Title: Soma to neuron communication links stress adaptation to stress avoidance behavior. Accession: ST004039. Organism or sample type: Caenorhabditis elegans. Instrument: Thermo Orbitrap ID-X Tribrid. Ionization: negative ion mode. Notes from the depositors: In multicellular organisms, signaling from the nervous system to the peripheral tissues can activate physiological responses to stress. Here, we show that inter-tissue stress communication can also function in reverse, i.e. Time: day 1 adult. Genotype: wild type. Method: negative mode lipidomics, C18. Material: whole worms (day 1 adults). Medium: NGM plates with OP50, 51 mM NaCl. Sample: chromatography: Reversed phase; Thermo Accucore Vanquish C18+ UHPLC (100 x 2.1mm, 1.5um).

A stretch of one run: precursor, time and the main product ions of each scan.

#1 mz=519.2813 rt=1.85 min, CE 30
59.0137 1.000; 349.8355 0.488; 347.7552 0.488; 57.0031 0.400

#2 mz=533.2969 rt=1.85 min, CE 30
95.7275 1.000; 62.6081 0.993; 112.8996 0.930

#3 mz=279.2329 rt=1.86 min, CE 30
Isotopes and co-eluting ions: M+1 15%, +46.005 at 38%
279.2324 1.000; 144.8155 0.094; 78.6132 0.091; 50.2937 0.081; 200.5013 0.081

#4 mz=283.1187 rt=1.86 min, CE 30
83.0500 1.000

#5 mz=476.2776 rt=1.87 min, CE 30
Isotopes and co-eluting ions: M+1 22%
59.0137 1.000; 476.2827 0.970; 194.1867 0.522; 107.0959 0.510; 191.9064 0.477; 181.0616 0.446; 162.1555 0.431; 373.3954 0.396

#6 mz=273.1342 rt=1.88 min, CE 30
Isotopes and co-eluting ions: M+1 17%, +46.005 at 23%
59.0140 1.000; 273.1360 0.960; 213.0778 0.956; 87.0088 0.474

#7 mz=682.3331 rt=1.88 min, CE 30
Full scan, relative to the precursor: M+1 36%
141.0169 1.000; 96.9548 0.050; 232.9726 0.050; 146.0538 0.049

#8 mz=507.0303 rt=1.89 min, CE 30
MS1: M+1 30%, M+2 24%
284.9742 1.000; 61.9883 0.058; 285.0139 0.055; 281.2491 0.050; 489.0306 0.042; 329.8905 0.041; 55.0663 0.041

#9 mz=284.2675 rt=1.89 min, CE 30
284.2688 1.000; 59.0139 0.191; 86.0246 0.169; 87.0086 0.165

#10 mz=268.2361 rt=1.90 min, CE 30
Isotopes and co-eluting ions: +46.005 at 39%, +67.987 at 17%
268.2350 1.000; 84.9268 0.201; 58.9449 0.196; 199.1649 0.182

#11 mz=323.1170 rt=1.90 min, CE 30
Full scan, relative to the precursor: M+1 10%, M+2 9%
150.9888 1.000; 168.9993 0.188; 323.1166 0.077

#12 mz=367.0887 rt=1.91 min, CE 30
367.0890 1.000; 351.0570 0.110; 59.0139 0.066; 75.9122 0.060; 303.0863 0.052

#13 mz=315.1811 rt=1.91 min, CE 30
59.0138 1.000; 87.0086 0.311; 247.8314 0.180; 183.1954 0.141

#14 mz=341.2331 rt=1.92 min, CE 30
59.0139 1.000; 341.2306 0.780; 112.9851 0.483; 153.2011 0.400; 60.9060 0.360

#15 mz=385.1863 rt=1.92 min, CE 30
59.0138 1.000; 325.1174 0.582; 79.1826 0.477; 142.5983 0.467; 173.3530 0.463; 58.7587 0.456; 100.2911 0.448; 230.7764 0.404; 125.2669 0.403

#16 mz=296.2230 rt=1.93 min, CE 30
86.0247 1.000; 209.1912 0.721; 171.2086 0.556

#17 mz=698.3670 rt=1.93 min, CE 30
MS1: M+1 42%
115.0400 1.000; 301.2168 0.570; 112.9864 0.141; 327.7157 0.122

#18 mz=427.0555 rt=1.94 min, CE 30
427.0582 1.000; 59.0140 0.522; 63.0524 0.222; 186.8905 0.220

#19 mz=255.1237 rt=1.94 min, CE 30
255.1242 1.000; 252.0398 0.699

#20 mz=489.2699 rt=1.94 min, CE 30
283.1102 1.000; 59.0137 0.715; 489.2708 0.483; 480.7139 0.320; 60.9111 0.315; 413.6776 0.299; 97.0662 0.280

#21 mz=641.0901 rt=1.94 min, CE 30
284.9760 1.000; 94.9969 0.602; 500.7530 0.348; 108.0018 0.329; 103.0665 0.327; 497.1586 0.301; 165.9717 0.292

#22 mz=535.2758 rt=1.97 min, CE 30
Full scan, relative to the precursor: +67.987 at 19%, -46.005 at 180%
293.8944 1.000; 97.0661 0.975; 59.0139 0.944; 292.2674 0.942

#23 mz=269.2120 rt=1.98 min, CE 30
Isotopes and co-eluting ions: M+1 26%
269.2130 1.000; 225.1502 0.047

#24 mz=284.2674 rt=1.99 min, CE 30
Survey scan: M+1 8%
284.2667 1.000; 197.1911 0.152; 59.0139 0.125; 66.0609 0.097

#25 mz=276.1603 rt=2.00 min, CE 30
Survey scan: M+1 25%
276.1613 1.000; 268.5986 0.245; 199.9303 0.225

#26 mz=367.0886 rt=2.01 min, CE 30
367.0896 1.000; 56.3462 0.178; 153.5161 0.169; 73.3316 0.168; 198.2808 0.167; 187.0889 0.162; 68.1188 0.162; 240.4342 0.161; 137.4753 0.156

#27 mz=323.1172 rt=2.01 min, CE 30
291.2751 1.000; 59.0138 0.838; 59.3163 0.663; 84.5998 0.658; 74.8623 0.617

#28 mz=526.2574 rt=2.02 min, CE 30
227.2016 1.000; 452.2790 0.478; 301.2174 0.226; 224.0700 0.151; 59.0139 0.120; 257.2271 0.058; 140.0120 0.056; 61.9884 0.051

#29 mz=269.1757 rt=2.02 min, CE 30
269.1761 1.000; 142.9980 0.522

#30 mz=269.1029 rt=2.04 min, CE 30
248.1376 1.000

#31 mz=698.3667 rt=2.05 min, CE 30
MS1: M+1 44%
115.0400 1.000; 301.2187 0.402; 612.2270 0.125; 235.0979 0.115; 176.1115 0.115; 451.2576 0.113; 624.3173 0.111; 180.8305 0.109

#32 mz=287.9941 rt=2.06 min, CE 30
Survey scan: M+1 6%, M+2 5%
59.0138 1.000; 227.9735 0.205; 203.9708 0.079; 85.0990 0.063

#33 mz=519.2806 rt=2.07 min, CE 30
59.0141 1.000; 397.3168 0.659; 189.9465 0.587; 336.7119 0.547; 91.9391 0.536

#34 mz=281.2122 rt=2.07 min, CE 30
281.2147 1.000; 68.9371 0.353; 189.8859 0.324

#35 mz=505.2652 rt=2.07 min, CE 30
393.7076 1.000; 59.0139 0.856; 125.9574 0.851; 237.1960 0.807; 64.9149 0.786; 171.9257 0.765; 352.0588 0.755

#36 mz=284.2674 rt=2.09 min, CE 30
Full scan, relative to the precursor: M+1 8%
284.2672 1.000; 59.0139 0.171; 100.1712 0.092; 158.1580 0.088; 165.2474 0.086; 56.2473 0.085; 56.4059 0.085

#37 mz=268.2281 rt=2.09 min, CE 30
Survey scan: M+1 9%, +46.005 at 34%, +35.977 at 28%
187.4616 1.000; 266.2124 0.951; 166.0775 0.914; 55.2010 0.857; 81.1823 0.830; 96.2043 0.822; 63.6241 0.810; 55.2567 0.749; 57.0999 0.730

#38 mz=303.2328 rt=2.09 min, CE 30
59.0138 1.000; 284.9744 0.610; 303.2356 0.573; 145.9198 0.239; 112.9688 0.227; 103.0262 0.210

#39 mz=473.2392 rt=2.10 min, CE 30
59.0138 1.000; 78.9190 0.565; 277.2177 0.478; 87.0086 0.383; 80.9169 0.320

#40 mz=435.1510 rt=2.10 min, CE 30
435.1517 1.000; 59.0138 0.217; 57.0347 0.121; 141.0545 0.104; 57.8937 0.079

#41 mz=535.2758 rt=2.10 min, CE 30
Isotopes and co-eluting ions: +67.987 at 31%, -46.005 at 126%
59.0142 1.000; 366.1310 0.677; 87.0085 0.667; 153.9148 0.645; 325.6590 0.626

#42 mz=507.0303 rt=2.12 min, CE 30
284.9744 1.000; 59.0139 0.133; 61.9883 0.112; 227.2010 0.105; 303.2373 0.096; 142.0181 0.067

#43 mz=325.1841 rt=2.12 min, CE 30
325.1860 1.000; 59.0137 0.117

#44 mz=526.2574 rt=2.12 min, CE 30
227.2025 1.000; 452.2769 0.720; 61.9882 0.407; 63.0836 0.390; 114.0881 0.390; 456.9393 0.355; 407.7394 0.353; 370.8862 0.344; 417.9936 0.331; 113.0594 0.325; 246.9038 0.273

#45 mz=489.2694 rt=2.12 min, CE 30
59.0138 1.000; 283.1106 0.891; 211.1439 0.389; 143.0725 0.342

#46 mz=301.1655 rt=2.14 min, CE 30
59.0139 1.000; 301.1623 0.583; 87.0090 0.269; 188.1667 0.232; 51.0634 0.218

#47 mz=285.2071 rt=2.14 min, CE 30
59.0141 1.000; 285.2071 0.964

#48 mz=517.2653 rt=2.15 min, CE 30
113.0604 1.000; 59.0138 0.869; 459.1482 0.682; 61.9884 0.658; 75.9379 0.610; 390.3932 0.582; 103.0993 0.528

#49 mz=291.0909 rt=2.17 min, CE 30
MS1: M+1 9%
291.0916 1.000; 151.1250 0.186; 248.7170 0.153

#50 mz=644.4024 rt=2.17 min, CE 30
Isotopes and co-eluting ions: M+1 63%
584.3820 1.000; 585.3805 0.140; 584.2751 0.115; 263.9911 0.078; 117.8962 0.072; 375.2409 0.069; 500.2731 0.059

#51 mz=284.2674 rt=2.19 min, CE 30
284.2686 1.000; 59.0138 0.141; 59.0859 0.104

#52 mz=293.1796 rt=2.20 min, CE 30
293.1761 1.000; 126.9000 0.488

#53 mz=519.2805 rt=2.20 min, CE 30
59.0139 1.000; 113.0611 0.853; 429.9134 0.745; 105.8605 0.644; 62.0236 0.630

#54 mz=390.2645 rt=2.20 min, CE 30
121.0297 1.000; 59.0138 0.821; 106.2956 0.274; 343.5953 0.261; 58.5686 0.252

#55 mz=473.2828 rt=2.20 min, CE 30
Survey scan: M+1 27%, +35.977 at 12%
59.0138 1.000; 278.2208 0.495; 454.7202 0.329; 95.0125 0.326; 57.0346 0.308

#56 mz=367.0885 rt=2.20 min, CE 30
367.0894 1.000; 351.0575 0.194; 222.1481 0.183; 71.8829 0.157; 174.8392 0.146

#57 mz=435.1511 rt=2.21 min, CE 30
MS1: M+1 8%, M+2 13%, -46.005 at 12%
435.1523 1.000; 59.0139 0.130; 359.0141 0.069; 419.1203 0.047; 275.3026 0.042

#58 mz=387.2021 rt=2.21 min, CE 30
59.0140 1.000; 387.2061 0.621; 87.0089 0.391; 60.9689 0.219; 246.1051 0.215

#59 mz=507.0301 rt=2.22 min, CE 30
284.9744 1.000; 59.0139 0.071; 62.7251 0.065; 56.8754 0.057

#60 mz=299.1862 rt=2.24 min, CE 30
217.0026 1.000; 299.1890 0.579; 59.0139 0.515; 87.0089 0.388; 219.0782 0.208
